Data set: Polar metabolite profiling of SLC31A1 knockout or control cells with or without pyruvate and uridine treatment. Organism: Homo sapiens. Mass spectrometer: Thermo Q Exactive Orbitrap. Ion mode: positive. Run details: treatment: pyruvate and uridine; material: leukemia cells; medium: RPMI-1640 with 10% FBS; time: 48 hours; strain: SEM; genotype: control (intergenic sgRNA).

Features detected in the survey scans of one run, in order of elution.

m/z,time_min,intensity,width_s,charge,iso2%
261.071,9.75,8.8e4,9,-,-
140.126,9.75,8.2e4,279,-,-
540.156,9.75,7.3e4,7,-,-
764.030,9.75,5.4e4,16,-,-
292.113,9.78,2.5e5,45,-,-
428.137,9.78,2.0e5,24,-,-
932.094,9.78,1.7e5,9,-,-
128.143,9.78,1.7e5,95,-,-
190.071,9.78,1.3e5,18,-,-
148.066,9.78,1.2e5,18,-,-
172.060,9.78,1.1e5,13,-,-
558.163,9.78,1.0e5,19,-,-
331.065,9.78,1.0e5,16,-,-
172.072,9.78,1.0e5,13,-,-
230.140,9.78,9.7e4,143,-,-
74.023,9.78,9.7e4,28,-,-
172.080,9.78,9.2e4,13,-,-
165.113,9.78,7.3e4,86,-,-
262.092,9.78,6.4e4,33,-,-
113.107,9.80,3.1e5,404,-,-
277.055,9.80,1.6e5,19,-,-
308.097,9.80,1.6e5,36,-,-
414.123,9.80,1.4e5,85,-,-
643.031,9.80,1.4e5,12,-,-
238.092,9.80,1.3e5,16,-,-
156.029,9.80,1.1e5,37,-,-
146.980,9.80,7.1e4,38,-,-
576.174,9.80,6.2e4,12,-,-
216.050,9.80,5.8e4,10,-,-
170.045,9.80,5.5e4,12,-,-
130.010,9.80,5.1e4,12,-,-
159.149,9.80,4.8e4,59,-,-
256.030,9.80,4.7e4,12,-,-
98.984,9.83,3.2e5,12,-,-
72.044,9.83,1.7e5,7,-,-
877.036,9.83,1.5e5,10,-,-
660.040,9.83,1.2e5,16,-,-
465.991,9.83,1.1e5,12,-,-
160.060,9.83,1.0e5,68,-,-
166.049,9.83,9.4e4,7,-,-
194.045,9.83,8.7e4,24,-,-
141.066,9.83,8.7e4,57,-,-
182.045,9.83,8.5e4,30,-,-
124.039,9.83,8.5e4,42,-,-
222.097,9.83,8.3e4,57,-,-
362.107,9.83,6.9e4,69,-,-
572.143,9.83,6.1e4,13,-,-
633.079,9.83,5.9e4,9,-,-
190.082,9.83,5.7e4,9,-,-
174.039,9.85,2.1e5,31,-,-
205.082,9.85,1.3e5,15,-,-
425.127,9.85,1.0e5,27,-,-
508.107,9.85,1.0e5,12,-,-
965.090,9.85,8.8e4,9,-,-
347.023,9.85,7.5e4,22,-,-
445.976,9.85,5.9e4,48,-,-
642.029,9.88,3.5e5,13,-,-
212.055,9.88,3.3e5,19,-,-
245.113,9.88,3.2e5,15,-,-
347.096,9.88,2.6e5,13,-,-
97.028,9.88,2.1e5,13,-,-
752.063,9.88,1.8e5,9,-,-
450.004,9.88,1.8e5,15,-,-
323.107,9.88,1.7e5,30,-,-
509.042,9.88,1.6e5,15,-,-
235.056,9.88,1.3e5,24,-,-
506.013,9.88,1.2e5,30,-,-
791.147,9.88,1.2e5,13,-,-
253.066,9.88,8.8e4,18,-,-
218.066,9.88,8.3e4,30,-,-
153.066,9.88,7.9e4,37,-,-
342.068,9.88,7.6e4,13,-,-
146.044,9.88,5.7e4,16,-,-
183.076,9.88,4.9e4,7,-,-
189.196,9.90,3.8e5,69,-,-
348.068,9.90,3.7e5,30,-,-
422.034,9.90,2.3e5,12,-,-
112.039,9.90,1.9e5,42,-,-
72.044,9.90,1.6e5,6,-,-
755.132,9.90,1.5e5,10,-,-
597.998,9.90,1.5e5,34,-,-
489.113,9.90,1.1e5,10,-,-
273.119,9.90,1.1e5,30,-,-
277.150,9.90,1.1e5,15,-,-
357.080,9.90,1.1e5,21,-,-
144.138,9.90,1.1e5,277,-,-
155.045,9.90,1.0e5,98,-,-
126.055,9.90,9.8e4,40,-,-
97.026,9.90,8.7e4,16,-,-
242.066,9.90,8.3e4,33,-,-
250.987,9.90,8.2e4,38,-,-
436.107,9.90,8.2e4,105,-,-
429.059,9.90,6.0e4,30,-,-
161.165,9.90,5.3e4,148,-,-
294.054,9.90,5.2e4,10,-,-
166.065,9.93,3.8e5,15,-,-
144.065,9.93,3.1e5,21,-,-
405.007,9.93,2.7e5,15,-,-
167.068,9.93,1.9e5,18,-,-
773.144,9.93,1.5e5,12,-,-
